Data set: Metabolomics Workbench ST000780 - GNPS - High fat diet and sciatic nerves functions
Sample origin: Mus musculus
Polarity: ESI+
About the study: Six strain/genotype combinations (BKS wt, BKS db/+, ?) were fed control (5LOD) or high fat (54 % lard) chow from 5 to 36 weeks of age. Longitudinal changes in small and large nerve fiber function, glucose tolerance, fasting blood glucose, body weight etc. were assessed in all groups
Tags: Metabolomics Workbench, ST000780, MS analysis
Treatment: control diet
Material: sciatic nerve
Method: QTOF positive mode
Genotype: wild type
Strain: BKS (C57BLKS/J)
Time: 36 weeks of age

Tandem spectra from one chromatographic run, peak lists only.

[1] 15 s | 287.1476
-----
59.0599 398
69.0334 160
71.0821 50
106.9590 490
113.0540 946
116.9631 240
122.9916 197
138.9984 105
141.9383 141
166.9779 306
167.0172 115
184.1622 282
192.9978 124
214.1531 87
226.9600 89
227.0125 201
227.0430 89
227.0568 45
230.1840 180
252.1929 706
270.1545 146
270.1989 999
270.2250 633
270.2710 390
-----

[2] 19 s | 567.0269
-----
73.0267 79
87.0406 43
89.0561 313
102.0633 41
124.0760 66
131.0631 51
133.0793 551
155.0920 102
175.0893 40
177.1033 435
199.1146 101
221.1274 241
243.1402 73
265.1535 97
295.6757 46
300.1765 48
309.1810 147
353.2010 78
371.2091 59
397.2267 85
555.6509 182
561.3248 999
561.6606 55
564.3300 50
-----

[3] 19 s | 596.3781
-----
73.0300 18
87.0446 19
89.0612 128
102.0680 16
124.0811 24
131.0704 14
133.0862 220
155.0980 29
175.0960 17
177.1124 152
199.1253 35
221.1383 81
243.1525 24
265.1649 41
309.1913 38
353.2169 37
397.2455 22
415.2571 13
585.0262 71
590.7014 375
591.0389 53
591.3602 15
596.3782 999
-----

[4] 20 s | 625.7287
-----
73.0301 13
87.0456 17
89.0610 104
102.0683 12
124.0818 16
133.0858 173
155.0989 21
175.0961 14
177.1115 128
199.1244 30
219.1225 13
221.1381 61
243.1508 22
265.1635 32
295.6944 13
309.1895 24
353.2180 20
397.2376 16
415.2534 11
591.3702 13
614.3754 37
614.7111 11
620.0529 280
620.3868 58
623.7234 16
625.7277 999
-----

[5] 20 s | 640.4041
-----
87.0461 13
89.0605 70
124.0806 17
131.0710 10
133.0861 141
155.0984 17
175.0974 12
177.1115 92
199.1268 26
219.1233 10
221.1388 54
243.1494 21
265.1624 23
283.1751 9
309.1898 15
353.2165 22
397.2375 13
591.3515 10
608.3917 11
617.3775 9
629.0490 27
629.3914 9
634.4152 11
634.7285 220
635.0628 50
638.3411 10
640.4038 999
-----

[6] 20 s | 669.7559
-----
89.0605 84
124.0804 19
131.0709 13
133.0863 135
155.0995 24
175.0988 17
177.1129 94
199.1252 27
221.1382 43
265.1651 44
295.6927 13
309.1906 25
339.7162 13
353.2135 22
397.2364 36
459.2724 16
493.8125 15
643.4003 12
649.4074 21
652.4244 14
658.4070 13
664.0787 179
664.1178 13
664.4132 77
667.9267 18
669.7557 999
-----

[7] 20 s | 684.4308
-----
89.0597 56
131.0727 15
133.0855 102
155.0983 14
177.1103 61
199.1264 21
217.1075 6
219.1293 28
221.1369 55
263.1501 7
265.1651 21
291.1931 9
309.2017 21
341.0196 10
353.2156 27
355.0665 10
392.0786 8
397.2487 8
429.0904 11
441.2627 9
673.0853 32
678.7271 14
678.7562 143
679.0876 32
679.1080 9
682.2269 20
682.2495 27
684.4310 999
-----

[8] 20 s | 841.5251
-----
87.0450 5
89.0609 25
131.0708 7
133.0863 62
175.0958 8
177.1124 43
199.1264 7
219.1217 6
221.1386 24
243.1508 6
265.1647 12
309.1900 11
353.2166 11
397.2442 10
441.2698 5
824.4938 9
833.0066 144
833.5088 12
838.8254 19
841.5213 999
-----

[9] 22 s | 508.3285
-----
73.0306 38
87.0445 35
89.0614 232
102.0686 33
124.0806 46
131.0697 24
133.0860 337
155.0990 47
177.1121 237
199.1256 63
219.1241 22
221.1379 126
243.1517 51
265.1647 61
295.6943 27
309.1898 36
353.2153 47
371.2282 22
397.2395 25
441.2628 25
476.3040 21
491.3036 35
496.9746 261
497.3154 24
502.6502 581
502.9854 61
508.3251 999
-----

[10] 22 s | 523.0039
-----
73.0304 26
87.0461 25
89.0611 164
102.0683 15
124.0816 19
131.0706 20
133.0861 236
155.0986 35
175.0964 17
177.1131 142
199.1235 24
221.1375 92
243.1512 38
265.1648 44
295.6931 20
309.1878 22
335.2263 15
349.8981 14
353.2201 25
397.2404 17
415.2522 16
517.3267 395
517.6570 30
523.0005 999
-----

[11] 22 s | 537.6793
-----
73.0299 25
87.0455 21
89.0607 167
102.0688 16
117.0916 14
124.0806 23
133.0862 216
155.0994 37
175.0979 18
177.1115 172
199.1249 41
219.1228 14
221.1380 101
243.1514 26
265.1636 45
309.1902 48
353.2142 34
397.2444 41
441.2663 23
459.2766 17
526.3253 123
526.6652 21
532.0015 351
532.3353 60
537.6768 999
-----

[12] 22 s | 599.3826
-----
87.0446 13
89.0599 79
124.0816 8
131.0708 8
133.0858 113
155.0985 14
175.0957 9
177.1126 80
199.1241 12
219.1231 9
221.1371 46
243.1513 9
265.1639 20
309.1919 12
353.2162 15
397.2518 16
415.2625 7
485.2829 8
546.8340 8
582.3555 33
590.8649 322
591.3652 16
594.0169 7
597.4551 10
599.3789 999
-----

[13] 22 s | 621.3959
-----
87.0459 8
89.0604 56
124.0825 6
131.0694 6
133.0863 96
155.0985 9
175.0955 9
177.1113 62
199.1256 12
221.1369 31
243.1509 14
265.1664 19
295.6915 8
309.1960 11
353.2171 20
397.2409 12
590.3541 6
604.3688 28
612.8806 231
615.3686 6
619.4009 14
621.3925 999
-----

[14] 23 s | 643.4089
-----
87.0438 11
89.0613 45
124.0822 8
133.0862 78
155.0988 7
175.0956 10
177.1105 50
199.1253 11
221.1381 26
243.1522 7
265.1664 17
295.6858 6
309.1860 12
397.2437 15
415.2513 6
573.3664 9
626.3764 17
626.4048 6
634.8909 188
635.3970 9
641.2587 11
641.3520 21
643.4035 999
-----

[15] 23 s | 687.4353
-----
89.0599 35
133.0863 59
177.1137 46
678.9144 139
685.1494 25
687.4302 999
-----

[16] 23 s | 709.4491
-----
700.9357 123
707.0764 57
709.4409 999
-----

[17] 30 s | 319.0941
-----
94.9304 73
122.9261 20
136.9403 387
138.9383 524
160.8997 24
176.8735 21
176.9318 24
218.9443 116
220.9011 35
220.9419 232
234.9172 38
236.9142 118
259.0008 14
274.9114 91
319.0942 999
-----

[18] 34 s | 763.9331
-----
89.0606 27
133.0866 43
177.1123 22
218.0995 8
221.1368 17
240.1134 10
262.1402 15
284.1370 7
348.3315 17
349.3364 23
353.2077 7
397.2451 23
426.1628 23
437.1960 15
451.1900 8
453.1651 75
454.1672 14
454.1913 5
536.9762 12
595.7030 6
755.4185 119
755.4467 11
761.3798 14
761.5287 6
763.9359 999
-----

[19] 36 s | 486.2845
-----
55.0580 14
83.0841 41
89.0611 7
100.1121 267
133.0845 8
199.1301 10
387.1846 116
413.2286 7
480.2796 24
486.2777 999
-----

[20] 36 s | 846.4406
-----
119.0857 119
135.0802 35
281.1375 66
415.2095 999
432.2359 425
846.4370 171
-----

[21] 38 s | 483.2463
-----
59.0661 7
69.0467 270
119.0862 106
135.0851 23
135.0932 17
195.0331 108
195.0479 14
363.0533 18
415.2129 253
483.2496 999
-----

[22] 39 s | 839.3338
-----
425.1339 212
437.1955 29
453.1653 999
839.3395 103
-----

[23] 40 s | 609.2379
-----
116.9676 105
134.9787 24
195.0359 999
609.2374 306
-----

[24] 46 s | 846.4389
-----
119.0862 100
135.0806 30
281.1379 56
415.2101 999
432.2367 306
846.4380 106
-----

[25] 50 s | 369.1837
-----
59.0647 24
81.0723 21
83.0506 99
85.0299 95
137.0939 34
147.1135 24
150.0294 22
175.0125 27
183.1028 24
196.1780 33
213.1952 39
242.2096 46
257.0565 191
310.2133 21
313.1202 999
313.1571 31
351.2602 22
352.2925 66
-----

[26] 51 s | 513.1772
-----
98.9192 12
98.9763 19
110.9772 14
155.0013 12
185.0116 38
191.0398 22
215.0385 38
217.0569 39
233.0509 40
235.0622 17
245.0334 19
259.0622 16
275.0664 37
289.0748 15
319.0835 103
379.1111 114
437.2055 11
453.1565 544
471.1568 12
513.1781 999
-----

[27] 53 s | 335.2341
-----
59.0631 999
210.0183 27
256.9635 30
335.2302 791
-----

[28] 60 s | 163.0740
-----
51.0262 58
53.0421 24
77.0405 659
81.0439 22
91.0540 24
102.9701 42
105.0349 999
115.0537 53
135.0515 29
146.0464 40
163.0757 921
-----

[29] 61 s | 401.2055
-----
59.0629 699
88.0771 162
89.0794 35
119.0817 19
123.1238 18
125.1167 17
149.0185 16
185.1273 28
265.2721 82
289.0692 33
296.9551 49
341.0890 34
341.1271 14
383.3018 23
384.3274 26
401.2043 999
-----

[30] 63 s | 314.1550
-----
91.0556 799
92.0585 525
116.0715 37
121.0298 21
149.0237 999
150.0272 621
205.0849 181
206.0903 304
240.0761 36
261.2208 30
279.2278 84
297.2412 147
-----
